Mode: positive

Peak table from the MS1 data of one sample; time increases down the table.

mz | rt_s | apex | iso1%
142.991 | 971 | 1.7e1 | -
522.492 | 971 | 7.1e1 | -
556.569 | 971 | 6.1e1 | -
642.592 | 971 | 6.0e1 | -
645.611 | 971 | 4.7e1 | -
639.647 | 971 | 4.2e1 | -
587.525 | 971 | 3.7e1 | -
693.693 | 971 | 3.1e1 | -
472.478 | 971 | 2.1e1 | -
742.712 | 971 | 2.0e1 | -
586.527 | 972 | 5.4e1 | -
494.472 | 972 | 5.2e1 | -
338.338 | 972 | 4.9e1 | -
102.086 | 972 | 2.5e1 | -
570.591 | 972 | 5.8e1 | -
631.588 | 972 | 5.5e1 | -
667.647 | 972 | 5.3e1 | -
706.712 | 972 | 4.8e1 | -
694.698 | 972 | 3.7e1 | -
671.629 | 972 | 2.9e1 | -
443.335 | 972 | 2.5e1 | -
732.732 | 972 | 2.2e1 | -
493.449 | 972 | 1.9e1 | -
644.600 | 973 | 7.3e1 | -
512.511 | 973 | 6.2e1 | -
626.603 | 973 | 5.7e1 | -
690.690 | 973 | 5.3e1 | 56
558.501 | 973 | 4.5e1 | -
668.635 | 973 | 4.4e1 | -
704.684 | 973 | 4.4e1 | -
471.332 | 973 | 1.9e1 | -
537.904 | 973 | 1.5e1 | -
619.586 | 973 | 6.1e1 | -
556.577 | 973 | 5.2e1 | -
675.649 | 973 | 4.4e1 | -
700.665 | 973 | 4.1e1 | -
362.927 | 973 | 3.7e1 | -
514.528 | 973 | 3.1e1 | -
612.633 | 973 | 3.1e1 | -
770.808 | 973 | 3.0e1 | -
521.479 | 973 | 2.7e1 | -
750.745 | 973 | 2.5e1 | -
685.429 | 973 | 2.2e1 | -
628.577 | 974 | 6.8e1 | 58
607.599 | 974 | 6.3e1 | -
487.359 | 974 | 3.7e1 | -
655.599 | 974 | 3.0e1 | -
355.279 | 974 | 2.4e1 | -
672.635 | 974 | 6.2e1 | -
546.493 | 974 | 5.6e1 | -
686.655 | 974 | 5.1e1 | -
584.599 | 974 | 3.7e1 | -
740.694 | 974 | 2.5e1 | -
712.653 | 974 | 2.3e1 | -
149.932 | 974 | 2.1e1 | -
520.480 | 975 | 6.5e1 | -
609.606 | 975 | 5.9e1 | -
651.640 | 975 | 5.6e1 | -
549.514 | 975 | 5.4e1 | -
665.660 | 975 | 5.2e1 | -
718.709 | 975 | 4.9e1 | -
494.459 | 975 | 4.2e1 | -
480.443 | 975 | 2.9e1 | -
469.928 | 975 | 1.6e1 | -
591.556 | 975 | 6.7e1 | -
577.543 | 975 | 6.3e1 | -
690.674 | 975 | 5.8e1 | -
542.556 | 975 | 4.9e1 | -
598.632 | 975 | 3.7e1 | -
696.665 | 975 | 3.3e1 | -
145.959 | 975 | 2.0e1 | -
772.727 | 975 | 1.8e1 | -
595.597 | 976 | 6.7e1 | -
658.618 | 976 | 6.6e1 | -
619.591 | 976 | 6.3e1 | -
662.646 | 976 | 6.3e1 | -
603.565 | 976 | 5.4e1 | -
692.705 | 976 | 5.2e1 | -
498.901 | 976 | 3.3e1 | -
719.721 | 976 | 2.3e1 | -
744.729 | 976 | 2.1e1 | -
571.596 | 976 | 1.8e1 | -
600.553 | 976 | 5.7e1 | -
716.704 | 976 | 4.5e1 | -
587.516 | 976 | 3.9e1 | -
733.708 | 976 | 2.0e1 | -
560.514 | 977 | 6.6e1 | -
666.685 | 977 | 5.7e1 | -
413.270 | 977 | 5.0e1 | -
443.340 | 977 | 3.6e1 | -
434.325 | 977 | 3.5e1 | -
518.474 | 977 | 3.4e1 | -
667.678 | 977 | 3.3e1 | -
669.599 | 977 | 3.2e1 | -
544.488 | 977 | 3.2e1 | -
197.975 | 977 | 1.8e1 | -
527.521 | 977 | 3.8e1 | -
677.677 | 977 | 3.4e1 | -
643.588 | 977 | 3.3e1 | -
468.448 | 977 | 2.9e1 | -
